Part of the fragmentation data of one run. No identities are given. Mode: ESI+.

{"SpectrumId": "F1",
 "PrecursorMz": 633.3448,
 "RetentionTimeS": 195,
 "data": [[87.0423, 11], [89.0595, 37], [133.0855, 27], [177.1131, 31], [180.0959, 6], [206.1194, 6], [240.1561, 7], [343.1652, 25], [344.1702, 34], [345.1850, 6], [437.2362, 6], [469.2507, 10], [622.3488, 25], [622.8479, 9], [630.3284, 36], [630.8478, 35], [631.3629, 14], [633.3399, 100]]}

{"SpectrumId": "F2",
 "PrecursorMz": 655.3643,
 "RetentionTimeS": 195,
 "data": [[89.0595, 35], [133.0868, 32], [261.1381, 8], [309.1903, 8], [331.1738, 8], [337.1044, 65], [338.0589, 8], [338.1086, 100], [339.1150, 17], [349.1834, 15], [437.2314, 10], [644.3622, 59], [644.8563, 25], [645.3631, 15], [645.8656, 8], [652.3400, 89], [652.8466, 55], [653.3639, 36]]}

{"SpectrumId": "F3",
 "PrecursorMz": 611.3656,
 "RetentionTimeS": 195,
 "data": [[87.0426, 35], [89.0545, 32], [133.0854, 67], [166.0849, 28], [177.1096, 28], [283.1690, 23], [295.1533, 26], [327.2019, 22], [337.1054, 29], [343.1689, 24], [345.1797, 100], [346.1881, 38], [468.2495, 22], [470.2635, 37], [486.2632, 32], [487.2753, 26], [608.8351, 28], [609.3260, 30]]}

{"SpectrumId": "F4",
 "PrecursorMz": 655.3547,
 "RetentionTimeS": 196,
 "data": [[89.0599, 8], [133.0868, 9], [177.1163, 5], [305.1539, 4], [331.1738, 4], [337.1035, 20], [338.1075, 20], [393.2130, 3], [437.2389, 3], [481.2576, 3], [644.3559, 20], [644.8571, 11], [645.3594, 7], [652.2842, 3], [652.3420, 18], [652.8514, 23], [653.3597, 10], [655.3540, 100]]}

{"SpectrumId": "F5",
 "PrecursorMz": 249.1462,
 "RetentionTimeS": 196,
 "data": [[98.9790, 9], [105.0333, 6], [115.0127, 6], [120.0435, 4], [144.0341, 6], [176.0435, 4], [180.0709, 4], [189.0880, 4], [195.0459, 4], [197.0079, 11], [207.1047, 4], [212.0391, 5], [220.0993, 4], [225.0590, 6], [230.1442, 6], [233.0309, 5], [234.0853, 4], [249.1477, 100]]}

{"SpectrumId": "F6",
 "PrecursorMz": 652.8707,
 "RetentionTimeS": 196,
 "data": [[89.0588, 4], [133.0857, 9], [177.1156, 4], [277.0992, 3], [305.1575, 3], [335.1881, 4], [337.1063, 100], [338.1096, 22], [339.1057, 3], [393.2060, 3], [437.2373, 4], [481.2616, 4], [633.3760, 4], [641.8880, 3], [644.3624, 16], [644.8659, 9], [650.8905, 2], [651.2070, 3]]}

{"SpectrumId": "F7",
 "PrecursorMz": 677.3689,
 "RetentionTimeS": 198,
 "data": [[87.0449, 3], [89.0589, 8], [99.0443, 5], [133.0842, 7], [137.0615, 4], [149.0593, 4], [177.1101, 5], [337.1006, 23], [365.1364, 39], [437.2441, 6], [481.2664, 6], [494.2448, 8], [666.3781, 21], [666.8777, 16], [674.3557, 30], [674.8826, 19], [675.3681, 11], [677.3672, 100]]}

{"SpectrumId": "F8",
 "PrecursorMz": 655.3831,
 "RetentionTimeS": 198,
 "data": [[89.0593, 50], [133.0877, 57], [177.1123, 45], [178.1154, 14], [179.1209, 11], [195.1092, 13], [243.1271, 12], [327.2022, 18], [331.1761, 18], [337.0700, 12], [337.1050, 100], [338.1074, 73], [339.1125, 25], [375.2007, 18], [419.2230, 12], [463.2514, 13], [652.3425, 17], [652.8690, 14]]}

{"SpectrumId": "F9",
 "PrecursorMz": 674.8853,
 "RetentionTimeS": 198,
 "data": [[87.0469, 18], [89.0595, 46], [133.0855, 100], [163.0791, 19], [177.1128, 33], [261.1310, 18], [277.1029, 21], [287.1302, 18], [337.1046, 31], [365.1362, 81], [393.1991, 18], [525.2861, 37], [547.3221, 19], [643.2817, 17], [664.9017, 17], [666.3757, 85], [666.8728, 29], [667.3821, 53]]}

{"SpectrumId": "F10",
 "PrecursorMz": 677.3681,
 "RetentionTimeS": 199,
 "data": [[89.0605, 12], [133.0871, 15], [277.0937, 3], [305.1577, 4], [337.1049, 22], [365.1364, 40], [393.2032, 5], [437.2343, 4], [481.2688, 3], [538.2208, 5], [666.3730, 20], [666.8761, 11], [667.3906, 5], [667.8768, 4], [674.3579, 21], [674.8822, 18], [675.3802, 11], [677.3675, 100]]}

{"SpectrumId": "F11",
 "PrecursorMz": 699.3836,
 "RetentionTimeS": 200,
 "data": [[89.0602, 14], [133.0883, 11], [177.1164, 7], [178.1168, 5], [251.0822, 5], [305.1610, 5], [349.1871, 6], [393.1136, 5], [393.2108, 9], [481.2647, 7], [525.2869, 8], [688.3900, 31], [688.8893, 13], [689.3893, 15], [696.3751, 26], [696.8727, 30], [697.3965, 31], [699.3784, 100]]}

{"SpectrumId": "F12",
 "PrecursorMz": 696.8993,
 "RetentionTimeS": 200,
 "data": [[89.0584, 48], [133.0861, 75], [177.1118, 17], [375.1904, 40], [393.2145, 15], [437.2365, 23], [481.2664, 27], [525.2896, 15], [677.4046, 36], [685.9112, 61], [686.4157, 32], [686.9317, 15], [688.3929, 61], [688.8862, 52], [689.3966, 26], [694.4347, 19], [695.2842, 17], [696.8902, 100]]}

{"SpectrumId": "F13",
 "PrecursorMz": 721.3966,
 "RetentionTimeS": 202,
 "data": [[89.0605, 5], [99.0450, 4], [133.0863, 18], [177.1104, 11], [265.1340, 6], [349.1786, 4], [365.2395, 4], [437.2357, 12], [481.2635, 11], [525.2925, 5], [710.4033, 21], [710.8994, 21], [711.3970, 13], [711.8910, 4], [718.3915, 29], [718.9119, 40], [719.4039, 21], [721.3929, 100]]}

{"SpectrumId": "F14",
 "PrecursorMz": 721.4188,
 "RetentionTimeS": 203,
 "data": [[89.0585, 44], [133.0858, 100], [175.0976, 12], [177.1093, 29], [349.1791, 24], [437.2325, 21], [503.3177, 13], [525.2947, 15], [613.3344, 14], [699.4150, 13], [710.4043, 64], [710.9034, 34], [711.3936, 13], [718.3799, 39], [718.8923, 80], [719.3288, 15], [719.4124, 45], [719.9122, 20]]}

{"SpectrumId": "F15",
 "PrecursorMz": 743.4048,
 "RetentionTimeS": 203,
 "data": [[89.0591, 12], [133.0853, 10], [177.1115, 13], [261.1316, 8], [277.0976, 8], [337.1069, 15], [365.1456, 7], [427.1410, 8], [481.2543, 7], [721.3856, 5], [732.4158, 27], [732.9117, 22], [733.4126, 9], [740.3959, 34], [740.9182, 69], [741.3433, 6], [741.4187, 34], [743.4012, 100]]}

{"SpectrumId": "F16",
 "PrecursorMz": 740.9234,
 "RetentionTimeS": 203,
 "data": [[88.9867, 15], [89.0604, 42], [133.0849, 51], [177.1088, 30], [221.1396, 15], [261.1212, 18], [337.1046, 23], [349.1878, 29], [371.2301, 23], [428.1297, 13], [481.2586, 19], [525.2869, 24], [729.9321, 33], [732.4100, 49], [732.9125, 33], [733.4102, 30], [738.9493, 14], [740.9127, 100]]}

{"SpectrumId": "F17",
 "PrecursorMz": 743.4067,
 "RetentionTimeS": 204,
 "data": [[89.0590, 7], [133.0860, 21], [177.1096, 4], [207.0548, 4], [261.1338, 5], [337.1035, 4], [349.1847, 5], [437.2287, 5], [481.2574, 4], [688.8914, 5], [732.4150, 27], [732.9162, 18], [733.4123, 10], [740.4067, 23], [740.9189, 45], [741.2646, 6], [741.4190, 24], [743.4056, 100]]}

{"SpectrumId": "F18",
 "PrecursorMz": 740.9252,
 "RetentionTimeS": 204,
 "data": [[89.0595, 100], [133.0851, 75], [177.1087, 42], [305.1540, 40], [309.1609, 29], [337.0998, 66], [359.1636, 37], [393.2137, 35], [437.2297, 27], [525.2867, 29], [565.2878, 33], [569.3240, 30], [710.4094, 43], [721.9428, 28], [729.9301, 38], [732.4128, 99], [732.9227, 96], [738.4506, 38]]}

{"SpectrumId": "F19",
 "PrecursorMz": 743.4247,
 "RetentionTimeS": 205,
 "data": [[87.0413, 26], [89.0592, 100], [133.0870, 90], [134.0918, 24], [171.0863, 18], [177.1123, 67], [239.1515, 24], [263.1479, 20], [419.2383, 17], [569.8403, 18], [583.1731, 17], [593.3589, 21], [732.4131, 18], [732.9098, 29], [740.3996, 68], [740.8521, 23], [740.9095, 54], [741.4293, 42]]}

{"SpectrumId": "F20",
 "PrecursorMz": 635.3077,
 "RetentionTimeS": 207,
 "data": [[126.0920, 4], [149.0574, 4], [178.0855, 5], [257.1096, 4], [266.1112, 4], [337.1025, 8], [343.1299, 25], [344.1339, 9], [345.1594, 5], [392.1854, 5], [396.1345, 4], [403.1850, 4], [406.1933, 3], [462.0941, 4], [510.0918, 3], [510.2252, 67], [511.2257, 16], [635.3090, 100]]}

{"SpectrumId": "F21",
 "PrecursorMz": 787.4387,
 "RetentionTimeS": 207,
 "data": [[89.0580, 13], [133.0836, 12], [283.1757, 8], [372.2411, 6], [437.2350, 6], [482.2744, 5], [569.3101, 5], [766.4550, 5], [774.9234, 6], [776.4440, 13], [776.9528, 5], [777.4490, 6], [777.9399, 7], [784.2529, 7], [784.4245, 16], [784.9460, 42], [785.4549, 37], [787.4296, 100]]}

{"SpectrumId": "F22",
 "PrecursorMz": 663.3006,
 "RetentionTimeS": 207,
 "data": [[133.0851, 23], [136.0747, 11], [166.0855, 22], [177.1063, 14], [307.1613, 11], [309.1176, 11], [321.1211, 13], [327.1991, 12], [337.1150, 21], [349.1979, 58], [478.1949, 22], [490.1875, 11], [491.2046, 14], [492.2112, 11], [522.2252, 25], [631.2858, 80], [632.2784, 21], [663.3028, 100]]}

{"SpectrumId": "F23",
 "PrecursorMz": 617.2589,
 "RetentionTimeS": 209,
 "data": [[103.0700, 8], [126.0944, 8], [137.0981, 8], [232.1360, 10], [251.1601, 8], [269.0866, 8], [305.1707, 10], [315.1102, 8], [335.1034, 10], [337.0996, 11], [491.2303, 8], [491.6782, 11], [512.2007, 10], [614.2046, 11], [615.2682, 12], [615.3143, 12], [615.3563, 9], [617.2528, 100]]}

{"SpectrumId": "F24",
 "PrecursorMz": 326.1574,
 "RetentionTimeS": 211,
 "data": [[99.0946, 7], [126.0909, 22], [134.1012, 11], [140.9852, 7], [189.0462, 11], [201.0070, 9], [218.0793, 14], [221.1555, 11], [227.1255, 9], [235.0251, 12], [251.1625, 10], [252.0342, 8], [268.0808, 10], [282.1147, 10], [295.1416, 8], [305.1568, 9], [323.0919, 9], [326.1579, 100]]}

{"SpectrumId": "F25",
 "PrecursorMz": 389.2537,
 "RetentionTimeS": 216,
 "data": [[106.0854, 4], [116.0681, 4], [151.0373, 4], [155.1055, 4], [174.0635, 5], [176.1059, 4], [197.1377, 5], [217.0832, 5], [223.2137, 5], [229.1827, 5], [246.1132, 4], [257.1512, 4], [318.7002, 5], [366.1367, 4], [370.1409, 4], [373.2781, 5], [387.1760, 4], [389.2510, 100]]}

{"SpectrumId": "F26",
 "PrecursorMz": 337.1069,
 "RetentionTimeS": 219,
 "data": [[109.1043, 1], [125.0960, 1], [132.9620, 1], [157.9351, 1], [164.0589, 1], [191.1346, 1], [191.9596, 1], [197.0227, 1], [215.1578, 1], [273.1153, 1], [273.8233, 1], [285.2881, 1], [317.6687, 1], [319.1226, 1], [326.1713, 1], [335.1320, 1], [335.1839, 11], [337.1050, 100]]}

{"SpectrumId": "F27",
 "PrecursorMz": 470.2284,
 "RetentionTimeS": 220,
 "data": [[126.0892, 3], [198.0834, 3], [199.1247, 4], [266.1142, 3], [273.1231, 3], [282.1308, 3], [285.1205, 6], [286.1282, 3], [317.1530, 4], [345.1453, 100], [346.1514, 18], [347.1559, 3], [413.1880, 4], [451.2183, 4], [467.2479, 4], [467.2769, 4], [468.3053, 3], [470.2308, 61]]}

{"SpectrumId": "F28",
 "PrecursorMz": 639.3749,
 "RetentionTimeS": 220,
 "data": [[211.1228, 9], [283.1465, 5], [285.1588, 8], [301.1581, 15], [329.1499, 6], [343.1660, 21], [344.1713, 48], [345.1732, 13], [409.2303, 7], [468.1835, 6], [468.2508, 96], [469.2554, 40], [470.2445, 10], [591.3198, 6], [593.2604, 8], [593.3356, 100], [594.3364, 41], [639.3719, 68]]}

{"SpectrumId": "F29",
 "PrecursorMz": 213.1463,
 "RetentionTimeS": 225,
 "data": [[85.0583, 8], [98.0676, 8], [99.0435, 34], [125.9891, 9], [136.1200, 20], [141.0933, 8], [149.0610, 14], [150.0625, 15], [159.1206, 9], [162.0071, 9], [176.1325, 9], [190.9339, 8], [193.0997, 10], [195.1004, 8], [197.1187, 10], [203.0579, 9], [211.1103, 9], [213.1467, 100]]}

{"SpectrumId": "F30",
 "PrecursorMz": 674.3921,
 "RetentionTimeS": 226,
 "data": [[150.0926, 1], [180.1036, 1], [257.1295, 9], [307.1398, 1], [337.1047, 5], [364.2035, 1], [365.1343, 6], [423.2157, 5], [424.2228, 12], [425.2428, 3], [489.2886, 1], [549.2277, 1], [549.3059, 15], [550.2577, 1], [550.3093, 7], [672.3312, 1], [672.3818, 4], [674.3927, 100]]}

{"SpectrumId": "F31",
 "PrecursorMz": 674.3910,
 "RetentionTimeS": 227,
 "data": [[211.1270, 2], [257.1262, 6], [291.1701, 3], [335.1847, 2], [337.1002, 6], [344.1766, 2], [362.1828, 2], [364.2074, 3], [365.1372, 10], [423.2167, 8], [424.2204, 19], [425.2220, 2], [430.1740, 2], [549.3055, 12], [549.6365, 2], [550.3116, 9], [551.3135, 2], [674.3942, 100]]}

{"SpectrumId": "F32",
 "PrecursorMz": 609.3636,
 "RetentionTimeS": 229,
 "data": [[137.0574, 15], [180.1025, 62], [181.0995, 18], [303.1725, 49], [305.1866, 16], [319.1660, 38], [337.1110, 15], [359.1955, 59], [365.1309, 24], [383.1476, 16], [399.1219, 18], [484.2460, 16], [484.2851, 57], [485.2979, 26], [523.2427, 15], [607.2080, 21], [607.3562, 18], [609.3563, 100]]}

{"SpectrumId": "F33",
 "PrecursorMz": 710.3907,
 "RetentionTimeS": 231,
 "data": [[291.1885, 8], [293.1281, 8], [348.1104, 8], [365.1311, 39], [366.1349, 11], [387.1945, 8], [395.1550, 12], [459.2108, 15], [460.2255, 29], [460.8562, 8], [461.2226, 10], [545.6343, 8], [561.1768, 12], [585.3102, 12], [586.3137, 16], [681.9353, 8], [708.3777, 10], [710.3889, 100]]}

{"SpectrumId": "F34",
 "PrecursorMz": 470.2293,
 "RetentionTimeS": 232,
 "data": [[149.1054, 10], [167.1056, 11], [180.1032, 13], [233.0788, 12], [235.2275, 10], [261.1213, 16], [262.1126, 20], [264.1123, 10], [273.1543, 10], [292.1555, 11], [297.7584, 12], [301.1545, 100], [302.0842, 10], [302.1578, 20], [303.1577, 14], [407.9651, 10], [467.2554, 16], [470.2253, 27]]}

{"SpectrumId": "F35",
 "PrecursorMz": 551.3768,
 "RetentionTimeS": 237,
 "data": [[225.1410, 5], [226.1456, 4], [227.1542, 6], [240.1592, 4], [255.2727, 4], [271.1442, 8], [272.1492, 5], [286.1600, 4], [299.1776, 56], [300.1843, 79], [301.1899, 28], [302.1942, 4], [331.0615, 5], [338.1086, 4], [424.2577, 13], [425.2634, 11], [426.2748, 27], [549.3448, 100]]}

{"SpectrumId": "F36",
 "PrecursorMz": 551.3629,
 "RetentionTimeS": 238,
 "data": [[166.0867, 6], [215.0204, 5], [225.1393, 5], [241.1684, 5], [272.1526, 5], [285.1606, 8], [299.1760, 44], [300.1828, 60], [301.1901, 57], [302.1956, 8], [331.0626, 9], [424.2584, 12], [425.2647, 11], [426.2749, 59], [427.2768, 16], [515.1989, 9], [549.3461, 96], [551.3574, 100]]}

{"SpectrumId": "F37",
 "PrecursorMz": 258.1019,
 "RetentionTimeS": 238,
 "data": [[81.0686, 7], [100.0829, 7], [105.0337, 51], [122.0990, 8], [133.0101, 8], [155.0348, 7], [163.0771, 42], [164.0788, 25], [165.0806, 7], [165.9938, 7], [174.9930, 10], [179.0085, 12], [192.0685, 8], [197.0078, 24], [206.0842, 10], [215.0230, 34], [240.1328, 13], [258.1037, 100]]}

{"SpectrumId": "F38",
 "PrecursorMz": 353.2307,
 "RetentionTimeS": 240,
 "data": [[93.0682, 3], [145.1031, 3], [167.0766, 3], [172.1172, 3], [180.1065, 3], [181.0929, 3], [197.0233, 3], [203.0831, 3], [229.0787, 4], [235.1288, 3], [287.1157, 8], [305.1241, 21], [306.1318, 3], [343.0829, 3], [351.1212, 3], [351.1828, 6], [351.2164, 6], [353.2310, 100]]}

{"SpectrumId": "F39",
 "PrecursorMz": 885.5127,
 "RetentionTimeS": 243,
 "data": [[343.1665, 17], [344.1740, 11], [377.2050, 7], [466.2365, 6], [467.0365, 4], [509.2591, 5], [510.2590, 4], [517.3209, 3], [573.1852, 3], [593.3422, 4], [634.3354, 3], [635.3416, 21], [636.3472, 16], [760.3633, 4], [760.4263, 15], [761.4320, 8], [883.4946, 10], [885.5128, 100]]}

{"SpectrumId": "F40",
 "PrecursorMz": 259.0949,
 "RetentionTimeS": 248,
 "data": [[77.0402, 4], [105.0349, 4], [106.0929, 4], [111.0488, 6], [116.9860, 4], [137.0370, 3], [141.0881, 5], [142.0708, 5], [158.1069, 4], [205.0858, 3], [211.1252, 5], [215.0276, 4], [238.0902, 4], [238.1429, 3], [247.0987, 4], [251.1680, 4], [256.1499, 8], [259.0967, 100]]}

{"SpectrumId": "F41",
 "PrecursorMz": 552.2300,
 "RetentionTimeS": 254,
 "data": [[357.2850, 10], [395.2299, 38], [396.2328, 11], [413.2358, 59], [414.2404, 27], [415.2364, 12], [431.2503, 20], [432.2444, 13], [449.2621, 10], [455.3483, 7], [493.1888, 25], [494.1942, 7], [511.2082, 26], [513.1963, 8], [529.2124, 100], [530.2150, 35], [531.2159, 16], [547.2221, 25]]}

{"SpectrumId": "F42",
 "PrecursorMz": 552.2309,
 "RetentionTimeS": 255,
 "data": [[201.1604, 10], [337.1107, 10], [357.2775, 8], [395.2209, 35], [413.2378, 60], [414.2472, 15], [415.2486, 8], [431.2480, 20], [432.2521, 13], [449.2572, 23], [493.1865, 27], [511.2055, 48], [512.2198, 11], [529.2175, 100], [530.1473, 8], [530.2123, 46], [531.2162, 20], [547.2288, 24]]}

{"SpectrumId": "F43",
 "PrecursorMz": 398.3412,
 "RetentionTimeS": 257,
 "data": [[139.0787, 1], [146.1038, 1], [168.0808, 1], [180.1181, 2], [183.0474, 1], [189.1116, 1], [191.0673, 2], [219.1026, 1], [270.1256, 1], [308.1892, 2], [337.1033, 1], [338.1084, 1], [351.1803, 2], [365.1155, 1], [377.6922, 1], [391.6753, 1], [396.6703, 1], [398.3426, 100]]}

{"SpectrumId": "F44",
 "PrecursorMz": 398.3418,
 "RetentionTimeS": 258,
 "data": [[83.0448, 1], [139.1102, 2], [160.9884, 1], [168.0984, 2], [211.1377, 2], [241.1276, 2], [242.1349, 2], [273.2281, 2], [275.1901, 1], [293.1850, 2], [310.0185, 2], [310.7708, 2], [322.1866, 2], [349.1570, 2], [352.2275, 2], [379.1851, 2], [396.1926, 3], [398.3419, 100]]}

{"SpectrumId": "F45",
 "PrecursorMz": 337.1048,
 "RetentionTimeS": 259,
 "data": [[154.1350, 1], [201.0576, 1], [226.1580, 2], [228.1986, 1], [335.1860, 1], [337.1045, 100]]}

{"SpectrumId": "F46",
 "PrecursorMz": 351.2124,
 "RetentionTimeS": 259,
 "data": [[105.0331, 6], [134.0417, 6], [163.0385, 6], [172.9972, 5], [198.1137, 7], [235.1388, 11], [263.1461, 5], [288.6971, 6], [295.1370, 5], [305.1437, 7], [314.8747, 6], [315.1491, 6], [317.1608, 7], [319.2197, 5], [333.1869, 7], [344.9250, 7], [349.1947, 19], [351.2150, 100]]}

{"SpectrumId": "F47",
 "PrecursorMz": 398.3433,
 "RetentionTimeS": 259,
 "data": [[84.0790, 3], [95.0836, 3], [126.1295, 3], [134.1107, 3], [145.1051, 3], [173.1371, 3], [179.0005, 3], [185.0847, 4], [200.0586, 3], [247.0943, 3], [247.7562, 4], [262.2006, 3], [307.2379, 4], [337.1161, 5], [357.1028, 3], [378.2623, 4], [383.1601, 4], [398.3423, 100]]}

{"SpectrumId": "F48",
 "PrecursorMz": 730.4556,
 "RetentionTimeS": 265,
 "data": [[313.1897, 5], [325.1530, 8], [338.1081, 7], [347.2314, 6], [418.1863, 7], [479.2834, 10], [480.2681, 6], [480.3011, 8], [481.2849, 8], [503.1430, 6], [605.3678, 26], [606.3659, 7], [607.3823, 8], [621.4134, 5], [655.8048, 6], [727.3049, 5], [728.4462, 9], [730.4558, 100]]}

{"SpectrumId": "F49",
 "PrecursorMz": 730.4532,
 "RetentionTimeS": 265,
 "data": [[290.1634, 2], [298.1689, 2], [313.1950, 5], [343.1680, 2], [348.2410, 1], [365.1440, 1], [406.2463, 2], [420.2602, 1], [421.2677, 1], [478.2741, 2], [479.2870, 5], [480.2850, 14], [481.2842, 4], [605.3723, 16], [606.3730, 6], [607.3728, 2], [728.4345, 2], [730.4544, 100]]}

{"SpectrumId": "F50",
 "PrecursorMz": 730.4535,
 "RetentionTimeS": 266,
 "data": [[313.1928, 7], [325.1529, 1], [343.1508, 1], [343.1682, 1], [347.2402, 1], [348.2452, 1], [436.2312, 1], [442.2326, 1], [478.2683, 1], [479.2329, 1], [479.2791, 3], [480.2831, 10], [481.2846, 3], [482.7986, 1], [605.3704, 14], [606.3713, 4], [728.4362, 3], [730.4543, 100]]}

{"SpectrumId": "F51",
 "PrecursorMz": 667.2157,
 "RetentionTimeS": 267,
 "data": [[149.0228, 2], [216.0981, 2], [263.0309, 2], [291.1351, 2], [321.2075, 2], [337.1033, 41], [338.1076, 5], [339.1080, 3], [342.7596, 2], [351.1898, 2], [353.0398, 5], [353.1000, 100], [353.2277, 3], [354.0992, 12], [385.1499, 2], [610.8706, 2], [664.4010, 2], [665.4528, 2]]}

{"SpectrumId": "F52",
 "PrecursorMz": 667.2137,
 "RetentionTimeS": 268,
 "data": [[141.0355, 5], [337.1028, 49], [338.0450, 5], [338.1122, 14], [353.0586, 9], [353.1008, 100], [353.2295, 6], [354.1031, 28], [355.0913, 7], [355.1304, 7], [389.0300, 4], [413.6786, 4], [483.2513, 4], [516.1133, 5], [605.3294, 5], [630.8666, 4], [658.3308, 4], [665.4037, 6]]}

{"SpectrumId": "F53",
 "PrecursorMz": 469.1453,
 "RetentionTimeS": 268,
 "data": [[83.0826, 16], [113.0974, 12], [122.0910, 12], [132.9861, 11], [142.0995, 10], [143.0891, 10], [171.1173, 13], [228.1865, 11], [279.1336, 12], [285.1135, 11], [369.1413, 12], [389.1827, 10], [396.7210, 10], [409.0067, 10], [431.3208, 10], [467.2634, 21], [467.3121, 14], [469.1481, 100]]}

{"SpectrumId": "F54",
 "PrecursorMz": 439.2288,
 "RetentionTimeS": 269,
 "data": [[127.1163, 10], [143.1073, 7], [147.0470, 7], [157.1043, 7], [192.1007, 9], [195.1162, 8], [212.1241, 8], [221.1557, 7], [228.0356, 7], [249.1529, 8], [264.1438, 8], [284.1818, 7], [291.1251, 7], [299.0955, 7], [364.0923, 7], [405.1852, 8], [437.2436, 17], [439.2325, 100]]}

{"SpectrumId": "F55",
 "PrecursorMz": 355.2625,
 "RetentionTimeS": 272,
 "data": [[85.0661, 13], [107.0805, 13], [144.0951, 19], [150.0360, 11], [187.1436, 11], [189.1163, 11], [193.1182, 10], [195.1404, 10], [199.1402, 16], [230.8927, 11], [233.0497, 10], [267.0640, 11], [283.1608, 10], [333.1175, 12], [353.0959, 45], [353.1968, 11], [353.2342, 12], [355.2607, 100]]}

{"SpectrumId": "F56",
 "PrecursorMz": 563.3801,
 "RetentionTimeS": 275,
 "data": [[143.1083, 3], [241.0796, 2], [265.1501, 2], [337.1034, 7], [338.1173, 3], [347.0023, 2], [349.1676, 3], [351.1789, 2], [365.1396, 4], [387.1611, 3], [427.7451, 2], [504.2703, 2], [527.3041, 2], [536.3917, 3], [543.3016, 4], [545.3111, 2], [561.3391, 5], [563.3754, 100]]}

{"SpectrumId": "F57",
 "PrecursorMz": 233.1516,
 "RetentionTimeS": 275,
 "data": [[99.0781, 10], [105.0339, 13], [165.0791, 9], [168.9956, 12], [179.0796, 16], [192.0522, 8], [193.0241, 15], [204.9291, 7], [209.0863, 9], [215.0203, 12], [217.1531, 15], [218.0746, 9], [230.8719, 8], [233.1513, 100]]}

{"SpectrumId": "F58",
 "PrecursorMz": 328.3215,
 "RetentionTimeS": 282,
 "data": [[86.0965, 3], [107.0846, 3], [125.0972, 3], [131.1530, 3], [139.0831, 3], [149.0581, 5], [175.0372, 6], [183.1061, 3], [185.0615, 4], [209.1204, 4], [219.0575, 7], [249.1909, 3], [269.1311, 5], [291.2086, 3], [309.2004, 6], [326.0659, 3], [326.2558, 4], [328.3237, 100]]}

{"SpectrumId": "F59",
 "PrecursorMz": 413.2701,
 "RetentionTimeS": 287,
 "data": [[101.0725, 5], [107.0854, 6], [119.0860, 5], [121.1044, 5], [147.1191, 5], [159.1174, 8], [177.0211, 6], [203.0662, 10], [228.9093, 5], [271.2282, 9], [272.9748, 7], [285.1798, 5], [325.6725, 5], [383.7394, 5], [392.7143, 5], [394.2355, 10], [411.2596, 7], [413.2674, 100]]}

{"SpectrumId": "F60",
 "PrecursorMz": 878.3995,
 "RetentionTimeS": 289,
 "data": [[308.1259, 100], [309.1293, 18], [310.1322, 3], [326.1367, 16], [327.1390, 3], [593.2614, 36], [594.2663, 15], [595.2688, 3]]}

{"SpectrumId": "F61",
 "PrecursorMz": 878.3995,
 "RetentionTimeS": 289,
 "data": [[308.1262, 100], [309.1299, 18], [310.1343, 2], [326.1363, 17], [327.1394, 3], [590.2542, 1], [593.2623, 37], [594.2650, 14], [595.2698, 3]]}

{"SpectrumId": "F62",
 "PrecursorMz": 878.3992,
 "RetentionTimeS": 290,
 "data": [[308.1267, 100], [309.1302, 18], [310.1365, 2], [326.1355, 17], [327.1408, 4], [593.2644, 45], [594.2667, 16], [595.2688, 3]]}

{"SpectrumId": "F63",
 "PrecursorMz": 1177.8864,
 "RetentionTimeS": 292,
 "data": [[195.1400, 2], [201.1658, 2], [229.1971, 3], [243.2104, 2], [261.1796, 2], [321.2556, 2], [339.2715, 5], [357.2792, 100], [358.2823, 23], [359.2862, 3], [375.2897, 29], [376.2965, 7], [749.5701, 16], [750.5754, 8], [751.5750, 4], [767.5818, 2], [785.5937, 6], [786.5980, 4]]}

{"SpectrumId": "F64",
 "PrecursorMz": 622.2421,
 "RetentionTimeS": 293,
 "data": [[307.0859, 1], [308.1304, 2], [335.2189, 9], [336.2220, 2], [337.1053, 100], [337.2335, 7], [338.1083, 20], [338.2332, 3], [339.1147, 2], [339.2374, 1]]}

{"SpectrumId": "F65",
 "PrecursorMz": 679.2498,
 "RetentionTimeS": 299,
 "data": [[149.0931, 4], [171.0844, 3], [175.0974, 3], [200.1641, 3], [258.1175, 4], [335.2214, 3], [337.1067, 51], [338.1086, 12], [344.1659, 4], [353.2287, 3], [365.1376, 100], [366.1407, 20], [446.2568, 3], [501.3069, 3], [563.1027, 4], [677.2661, 3], [677.3182, 5], [677.3722, 3]]}

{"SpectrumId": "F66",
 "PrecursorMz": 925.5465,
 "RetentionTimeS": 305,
 "data": [[247.9309, 5], [248.9165, 2], [256.9675, 2], [321.9277, 3], [437.1271, 2], [437.1936, 48], [438.1976, 12], [439.2039, 2], [453.9521, 3], [454.9367, 2], [565.9647, 3], [677.9767, 10], [789.9921, 11], [790.9949, 2], [921.9145, 4], [922.0110, 100], [923.0133, 25], [924.0098, 4]]}

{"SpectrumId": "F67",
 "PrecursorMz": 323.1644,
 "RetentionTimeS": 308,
 "data": [[133.0624, 20], [151.0760, 21], [161.0593, 20], [166.1384, 7], [175.0788, 7], [176.0892, 16], [177.0856, 7], [189.0873, 7], [210.9774, 7], [217.1224, 11], [244.1003, 10], [254.0182, 7], [266.0982, 11], [304.2356, 10], [308.1602, 8], [321.1028, 15], [321.2173, 8], [323.1620, 100]]}

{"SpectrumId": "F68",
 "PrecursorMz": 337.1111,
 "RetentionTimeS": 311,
 "data": [[161.0947, 4], [167.1056, 4], [177.0518, 3], [195.1077, 4], [203.0528, 3], [225.2587, 5], [255.1687, 4], [278.8481, 4], [295.1841, 4], [305.2240, 4], [321.2491, 3], [322.2764, 3], [331.2250, 4], [335.1815, 7], [335.2213, 100]]}

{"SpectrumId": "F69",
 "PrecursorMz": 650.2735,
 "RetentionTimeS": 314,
 "data": [[333.2064, 1], [334.2041, 1], [335.2192, 12], [336.1571, 34], [336.2202, 3], [337.1053, 100], [337.1623, 6], [337.2362, 2], [338.1072, 20], [338.1534, 1], [339.1092, 2], [357.2798, 2]]}

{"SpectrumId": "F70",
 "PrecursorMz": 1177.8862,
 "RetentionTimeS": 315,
 "data": [[195.1381, 2], [215.1804, 2], [221.1545, 2], [243.2111, 2], [247.1702, 2], [321.2588, 2], [339.2687, 6], [340.2718, 1], [357.2794, 100], [358.2828, 26], [359.2863, 3], [375.2900, 13], [376.2935, 3], [393.3008, 1], [767.5823, 2], [785.5937, 37], [786.5972, 19], [787.6017, 5]]}

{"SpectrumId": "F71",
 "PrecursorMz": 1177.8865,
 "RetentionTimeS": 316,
 "data": [[195.1387, 2], [215.1798, 2], [221.1538, 1], [243.2105, 2], [247.1694, 2], [321.2577, 2], [339.2688, 6], [340.2718, 1], [357.2793, 100], [358.2824, 26], [359.2850, 3], [375.2896, 13], [376.2930, 3], [393.3013, 1], [767.5812, 2], [785.5926, 46], [786.5966, 23], [787.6009, 6]]}

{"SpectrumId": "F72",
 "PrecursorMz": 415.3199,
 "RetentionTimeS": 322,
 "data": [[93.0726, 5], [109.0969, 6], [133.0654, 10], [145.1023, 8], [149.0595, 37], [156.0750, 6], [171.1149, 12], [187.1518, 8], [213.1679, 5], [229.1899, 7], [239.1791, 7], [255.2165, 9], [289.2156, 6], [397.3127, 100], [398.3150, 16], [413.2952, 12], [413.3117, 13], [415.3177, 51]]}

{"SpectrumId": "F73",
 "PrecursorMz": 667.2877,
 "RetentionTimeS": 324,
 "data": [[135.1164, 5], [337.1043, 100], [337.2393, 5], [338.1068, 29], [338.1747, 11], [347.2150, 4], [349.2063, 7], [353.0760, 9], [353.1185, 4], [393.2305, 4], [405.2324, 4], [505.2353, 5], [512.2791, 5], [622.9197, 4], [625.1037, 5], [635.0289, 4], [665.3595, 7], [665.4678, 7]]}

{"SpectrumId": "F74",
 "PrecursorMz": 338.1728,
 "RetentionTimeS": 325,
 "data": [[337.1053, 100], [337.2307, 1], [338.1075, 20], [338.1728, 24]]}

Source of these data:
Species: Homo sapiens
Mass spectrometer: maXis
Study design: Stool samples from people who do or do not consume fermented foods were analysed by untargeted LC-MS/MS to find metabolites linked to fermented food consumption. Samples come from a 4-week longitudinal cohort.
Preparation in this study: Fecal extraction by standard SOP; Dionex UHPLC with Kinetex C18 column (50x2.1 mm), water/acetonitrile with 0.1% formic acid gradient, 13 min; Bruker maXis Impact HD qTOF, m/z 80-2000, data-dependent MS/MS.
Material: feces
Title: Danone fermentation study
